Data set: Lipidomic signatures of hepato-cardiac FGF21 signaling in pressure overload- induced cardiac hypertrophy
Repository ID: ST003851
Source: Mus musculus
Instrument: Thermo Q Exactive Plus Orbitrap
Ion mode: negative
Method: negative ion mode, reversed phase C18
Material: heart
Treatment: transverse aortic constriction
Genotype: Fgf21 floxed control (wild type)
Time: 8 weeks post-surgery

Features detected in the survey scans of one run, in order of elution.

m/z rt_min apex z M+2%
218.8773 11.90 1.3e5 - -
778.5771 11.94 1.7e5 1 -
740.5613 11.98 6.5e4 - -
820.5875 12.03 1.1e5 1 -
845.6675 12.03 1.0e5 - -
790.5773 12.04 9.6e4 - -
966.5753 12.04 7.3e4 - -
834.6356 12.09 9.2e4 1 -
757.6256 12.09 8.2e4 - -
875.6874 12.10 2.7e5 1 -
636.5581 12.10 7.0e4 - -
931.6231 12.10 6.5e4 - -
178.8577 12.12 1.2e5 - -
182.9184 12.13 9.8e4 - -
802.5774 12.14 2.5e5 1 -
757.6133 12.14 6.5e4 - -
240.9112 12.16 1.1e5 - -
245.0042 12.16 6.0e4 - -
183.9162 12.18 2.2e5 - -
857.6766 12.18 1.1e5 - -
176.8583 12.18 8.0e4 - -
849.6714 12.20 1.2e5 1 -
158.8919 12.22 3.9e5 - -
216.8532 12.23 2.1e5 - -
218.8773 12.23 1.4e5 - -
820.6087 12.27 1.2e5 1 -
243.9057 12.28 2.3e5 - -
206.9720 12.32 9.0e4 - -
1185.7368 12.34 1.8e5 1 29
189.8880 12.37 2.8e5 - -
178.8578 12.37 1.3e5 - -
158.8849 12.38 3.0e5 - -
192.8895 12.38 3.0e5 - -
216.8791 12.38 2.5e5 - -
220.8769 12.38 2.2e5 - -
218.8773 12.38 1.3e5 - -
892.6454 12.38 8.2e4 1 -
246.8949 12.38 6.1e4 - -
918.6613 12.38 6.0e4 - -
219.8781 12.39 2.1e5 - -
247.8922 12.39 1.7e5 - -
244.9034 12.39 7.7e4 - -
245.9033 12.39 7.2e4 - -
366.8074 12.39 6.2e4 - -
825.6052 12.42 7.1e4 1 -
176.8583 12.42 6.7e4 - -
195.8544 12.42 6.4e4 - -
740.5611 12.44 1.1e5 - -
796.5881 12.44 6.3e4 1 -
178.8577 12.47 1.3e5 - -
741.5649 12.48 6.0e4 - -
242.8164 12.50 6.0e4 - -
248.8257 12.52 4.2e5 - -
334.8557 12.52 4.0e5 - -
258.9009 12.52 3.2e5 - -
330.8577 12.52 3.0e5 - -
816.6137 12.52 1.4e5 1 -
218.8773 12.52 1.3e5 - -
202.8564 12.52 1.3e5 - -
304.8661 12.52 1.2e5 - -
210.8479 12.52 8.7e4 - -
259.9011 12.52 8.2e4 - -
180.8894 12.52 6.9e4 - -
333.8567 12.54 3.6e5 - -
161.8928 12.54 3.5e5 - -
221.8783 12.54 1.3e5 - -
840.6229 12.54 7.7e4 - -
610.5613 12.54 7.1e4 - -
829.5958 12.56 4.0e5 1 -
212.9974 12.56 6.9e4 - -
601.0309 12.56 6.0e4 - -
746.6155 12.58 9.2e4 - -
302.8654 12.58 8.6e4 - -
848.6308 12.58 8.2e4 - -
473.2829 12.58 8.1e4 - -
176.8582 12.58 7.0e4 - -
843.5936 12.60 1.8e5 - -
609.5580 12.60 1.7e5 - -
178.8873 12.60 1.6e5 - -
902.5022 12.60 1.5e5 1 24
239.8173 12.60 6.2e4 - -
952.5084 12.61 1.5e5 - -
839.6197 12.61 1.4e5 - -
950.5075 12.62 1.0e5 - -
870.5641 12.62 8.9e4 1 -
243.9529 12.62 8.5e4 - -
300.8657 12.62 7.0e4 - -
723.5361 12.62 6.1e4 - -
183.8551 12.62 6.1e4 - -
780.5827 12.63 1.4e5 - -
337.8561 12.63 6.7e4 - -
847.6274 12.64 3.1e5 - -
951.5062 12.64 2.2e5 - -
178.8577 12.64 1.6e5 - -
176.8582 12.64 7.1e4 - -
335.8568 12.69 2.7e5 - -
325.1809 12.69 1.4e5 - -
176.8582 12.69 7.4e4 - -
463.0225 12.69 5.9e4 - -
163.8865 12.77 2.0e5 - -
178.8577 12.77 1.4e5 - -
274.8961 12.78 9.3e4 - -
242.8234 12.79 4.3e5 - -
184.8888 12.81 3.9e5 - -
624.5579 12.82 1.8e5 1 -
197.8514 12.82 8.6e4 - -
197.8558 12.82 8.0e4 - -
195.8544 12.82 7.0e4 - -
245.8243 12.83 4.2e5 - -
330.8576 12.83 2.7e5 - -
338.8582 12.83 2.2e5 - -
332.8561 12.84 1.9e5 - -
366.8073 12.84 6.4e4 - -
186.8871 12.85 2.8e5 - -
184.8630 12.85 8.2e4 - -
178.9768 12.85 6.3e4 - -
178.8577 12.86 1.3e5 - -
161.8929 12.87 3.7e5 - -
218.8773 12.87 1.4e5 - -
224.8798 12.89 1.4e5 - -
176.8583 12.89 6.2e4 - -
341.8848 12.90 1.4e5 - -
178.8577 12.91 1.6e5 - -
236.8415 12.92 1.0e5 - -
192.8554 12.93 7.7e4 - -
247.8238 12.95 1.3e5 - -
204.8782 12.95 1.2e5 - -
218.8773 12.95 1.1e5 - -
177.9075 12.96 6.9e4 - -
207.8778 12.97 1.9e5 - -
201.8791 12.97 1.2e5 - -
308.9980 12.97 6.3e4 - -
230.9874 12.97 6.1e4 - -
173.8813 12.98 1.1e5 - -
656.5846 12.98 1.0e5 - -
246.9013 12.98 8.9e4 - -
152.9102 12.98 7.5e4 - -
551.0338 13.00 5.9e4 - -
712.5659 13.01 1.2e5 - -
293.1798 13.01 1.1e5 - -
746.6149 13.01 9.1e4 - -
197.9056 13.01 6.4e4 - -
190.8583 13.02 1.2e5 - -
171.8842 13.03 3.5e5 - -
249.8919 13.03 1.1e5 - -
176.8581 13.03 8.0e4 - -
356.9993 13.03 7.5e4 - -
230.9878 13.03 6.4e4 - -
792.6136 13.04 2.4e5 1 -
219.8748 13.04 1.8e5 - -
206.8784 13.04 8.7e4 - -
519.0271 13.04 7.0e4 - -
341.1962 13.04 6.1e4 - -
818.6296 13.06 2.7e5 1 -
833.6124 13.06 1.6e5 - -
209.8799 13.06 7.9e4 - -
203.8774 13.06 7.4e4 - -
879.5962 13.06 7.2e4 - -
337.2062 13.06 6.5e4 - -
205.8770 13.07 1.3e5 - -
247.8988 13.07 6.2e4 - -
814.6427 13.10 2.3e5 1 -
820.5879 13.10 2.0e5 - -
161.9124 13.10 1.2e5 - -
332.9986 13.10 6.2e4 - -
667.5641 13.11 2.5e5 - -
872.6845 13.11 2.3e5 - -
819.6614 13.11 1.9e5 - -
868.6446 13.11 1.6e5 1 -
878.5927 13.11 1.5e5 - -
850.5615 13.11 1.1e5 - -
790.5405 13.11 1.0e5 - -
894.6608 13.11 1.0e5 - -
176.8580 13.11 9.6e4 - -
547.0216 13.11 7.5e4 - -
601.0308 13.11 7.1e4 - -
319.0025 13.11 7.0e4 - -
403.0215 13.11 6.5e4 - -
599.0346 13.11 6.2e4 - -
166.8900 13.11 6.0e4 - -
417.0173 13.11 5.9e4 - -
846.6690 13.13 2.1e5 - -
872.6403 13.13 1.5e5 1 -
774.5820 13.13 1.1e5 - -
245.0042 13.13 7.2e4 - -
419.0328 13.13 6.6e4 - -
960.6705 13.15 1.8e5 - -
481.3326 13.15 1.0e5 - -
207.0043 13.15 8.5e4 - -
847.6473 13.17 3.6e5 - -
1006.6058 13.17 3.4e5 1 -
473.2829 13.17 2.4e5 1 -
925.6634 13.17 2.0e5 - -
1005.6067 13.17 1.7e5 - -
1024.8885 13.17 8.6e4 - -
565.0488 13.17 7.6e4 - -
477.0376 13.17 7.5e4 - -
379.0207 13.17 7.1e4 - -
271.0210 13.17 6.0e4 - -
934.6563 13.18 2.4e5 1 -
990.7104 13.18 1.9e5 - -
701.5843 13.18 1.7e5 1 -
743.5951 13.18 1.5e5 - -
279.1716 13.18 1.4e5 - -
815.5628 13.18 1.1e5 1 -
723.5354 13.18 1.1e5 - -
803.6292 13.18 9.0e4 - -
791.5439 13.18 8.8e4 - -
429.0371 13.18 8.7e4 - -
561.0371 13.18 8.4e4 - -
543.0467 13.18 7.6e4 - -
413.0256 13.18 7.3e4 - -
673.0514 13.18 6.2e4 - -
637.0329 13.18 6.1e4 - -
207.1131 13.18 6.1e4 - -
1044.8569 13.20 4.0e5 1 23
980.5903 13.20 3.5e5 1 -
839.6195 13.20 3.4e5 1 29
1141.8439 13.20 3.2e5 1 44
899.6471 13.20 3.2e5 1 -
979.5913 13.20 3.0e5 - -
159.9744 13.20 3.0e5 - -
626.5480 13.20 2.9e5 - -
627.5512 13.20 2.3e5 - -
709.6469 13.20 2.2e5 1 -
735.5816 13.20 2.2e5 1 -
844.6441 13.20 2.2e5 1 -
598.5168 13.20 1.8e5 1 -
162.8872 13.20 1.5e5 - -
718.5750 13.20 1.4e5 - -
226.9943 13.20 1.2e5 - -
822.6027 13.20 9.6e4 - -
695.5045 13.20 8.8e4 - -
381.0198 13.20 8.5e4 - -
685.0508 13.20 7.3e4 - -
605.0435 13.20 7.2e4 - -
509.0242 13.20 6.4e4 - -
521.0438 13.20 6.2e4 - -
610.5614 13.22 2.2e5 1 -
863.6866 13.22 1.9e5 - -
605.0635 13.22 9.3e4 - -
209.0035 13.22 8.7e4 - -
481.0129 13.22 8.6e4 - -
597.0188 13.22 7.9e4 - -
301.0118 13.22 7.7e4 - -
625.0500 13.22 6.7e4 - -
661.0685 13.22 6.2e4 - -
307.0024 13.24 8.5e4 - -
321.0181 13.24 7.1e4 - -
489.0379 13.24 6.9e4 - -
579.0278 13.25 9.0e4 - -
463.0226 13.25 7.1e4 - -
483.0088 13.25 6.6e4 - -
150.8883 13.27 2.1e5 - -
241.0102 13.27 1.4e5 - -
178.8552 13.27 9.3e4 - -
431.0158 13.27 6.9e4 - -
671.0360 13.27 6.4e4 - -
214.0979 13.27 6.1e4 - -
615.0462 13.27 6.0e4 - -
210.8478 13.28 2.6e5 - -
176.8583 13.28 2.6e5 - -
206.8500 13.28 2.4e5 - -
877.6294 13.28 2.0e5 1 -
211.8492 13.28 1.7e5 - -
208.8483 13.28 1.3e5 - -
152.8853 13.28 1.1e5 - -
833.6124 13.28 8.5e4 - -
212.8450 13.28 8.3e4 - -
445.0319 13.28 7.6e4 - -
527.0350 13.28 6.8e4 - -
609.0385 13.28 6.7e4 - -
267.0098 13.28 6.7e4 - -
851.6137 13.28 6.4e4 - -
495.0288 13.28 6.4e4 - -
191.0816 13.28 6.3e4 - -
681.0388 13.28 5.9e4 - -
883.6921 13.29 1.2e5 - -
854.5022 13.29 1.1e5 - -
349.0133 13.29 9.1e4 - -
769.6236 13.29 9.0e4 - -
397.0311 13.29 7.9e4 - -
399.0103 13.29 7.7e4 - -
571.0410 13.29 7.6e4 - -
169.0071 13.29 6.6e4 - -
401.0428 13.29 6.5e4 - -
295.0013 13.29 6.3e4 - -
623.0538 13.29 6.1e4 - -
816.5927 13.31 2.0e5 - -
197.0023 13.31 8.8e4 - -
529.0308 13.32 9.5e4 - -
245.0039 13.32 8.7e4 - -
860.6842 13.34 2.6e5 - -
1007.6070 13.34 9.9e4 - -
545.0257 13.34 7.3e4 - -
627.0290 13.34 6.0e4 - -
1187.7521 13.35 2.0e5 1 -
936.6717 13.35 1.4e5 1 -
218.8770 13.35 8.3e4 - -
507.0282 13.35 6.3e4 - -
477.0183 13.35 6.0e4 - -
910.6564 13.37 1.3e5 - -
229.0089 13.37 1.0e5 - -
419.0331 13.37 8.8e4 - -
433.0119 13.37 8.4e4 - -
249.8919 13.37 7.9e4 - -
216.8532 13.37 7.3e4 - -
399.0270 13.37 7.2e4 - -
308.9980 13.37 7.2e4 - -
385.0311 13.37 6.9e4 - -
177.9074 13.37 6.9e4 - -
289.0117 13.37 6.8e4 - -
559.0412 13.37 6.8e4 - -
160.9727 13.37 6.4e4 - -
353.0047 13.37 6.4e4 - -
423.0083 13.37 6.3e4 - -
164.9957 13.37 6.1e4 - -
326.1841 13.37 6.1e4 - -
242.9057 13.39 4.0e5 - -
244.8228 13.39 3.2e5 - -
247.8922 13.39 3.0e5 - -
217.8776 13.39 2.8e5 - -
199.8502 13.39 2.7e5 - -
336.8563 13.39 2.7e5 - -
201.8582 13.39 2.0e5 - -
176.8584 13.39 1.8e5 - -
210.8479 13.39 1.8e5 - -
171.8842 13.39 1.6e5 - -
204.8782 13.39 1.5e5 - -
161.9124 13.39 1.5e5 - -
259.0010 13.39 1.2e5 - -
335.8567 13.39 1.1e5 - -
203.8774 13.39 1.0e5 - -
338.8580 13.39 1.0e5 - -
209.8799 13.39 9.7e4 - -
198.8636 13.39 9.2e4 - -
212.9973 13.39 8.8e4 - -
190.8583 13.39 8.5e4 - -
188.9972 13.39 7.9e4 - -
435.0276 13.39 7.4e4 - -
467.0337 13.39 6.0e4 - -
633.0372 13.39 6.0e4 - -
246.8237 13.42 4.2e5 - -
243.8240 13.42 3.5e5 - -
804.5933 13.42 2.8e5 - -
240.8250 13.42 2.6e5 - -
242.8233 13.42 2.0e5 - -
207.8778 13.42 2.0e5 - -
334.8556 13.42 1.8e5 - -
248.8257 13.42 1.6e5 - -
726.5814 13.42 1.2e5 1 -
273.0169 13.42 1.1e5 - -
247.8238 13.42 6.2e4 - -
798.6031 13.43 3.7e5 1 -
912.6715 13.43 2.6e5 - -
218.8772 13.43 9.0e4 - -
679.0595 13.43 6.3e4 - -
804.5803 13.46 3.1e5 1 -
876.6830 13.46 1.2e5 - -
742.5767 13.46 8.6e4 - -
289.0116 13.46 6.2e4 - -
654.5605 13.47 3.8e5 - -
848.6192 13.47 3.6e5 1 -
219.8748 13.47 1.0e5 - -
629.0253 13.47 5.9e4 - -
792.5921 13.49 7.6e4 - -
218.8766 13.52 8.0e4 - -
713.6212 13.54 1.3e5 - -
827.5988 13.54 7.5e4 - -
835.6481 13.55 4.2e5 1 26
785.6582 13.55 3.1e5 1 -
785.6432 13.55 2.7e5 1 -
913.6630 13.55 2.6e5 1 -
993.6072 13.55 1.8e5 - -
742.6324 13.55 1.6e5 1 -
367.0041 13.55 7.2e4 - -
231.0047 13.55 7.2e4 - -
1111.8465 13.55 7.0e4 - -
931.7126 13.55 6.4e4 - -
1007.8979 13.55 6.4e4 - -
764.6076 13.55 6.4e4 - -
517.0306 13.55 6.2e4 - -
695.5047 13.55 6.2e4 - -
637.5895 13.56 3.6e5 1 -
877.7025 13.56 2.9e5 1 -
994.6065 13.56 2.6e5 1 -
654.5798 13.56 1.5e5 1 -
824.6162 13.56 1.2e5 1 -
1143.8500 13.56 8.7e4 - -
726.6361 13.56 8.5e4 1 -
848.6393 13.56 8.2e4 - -
236.9953 13.56 8.1e4 - -
385.0114 13.56 7.5e4 - -
1125.8626 13.56 6.4e4 - -
635.0545 13.56 6.0e4 - -
856.6238 13.58 3.8e5 1 -
283.0012 13.58 9.5e4 - -
212.9973 13.58 8.4e4 - -
751.5670 13.58 8.3e4 - -
840.6229 13.58 6.6e4 - -
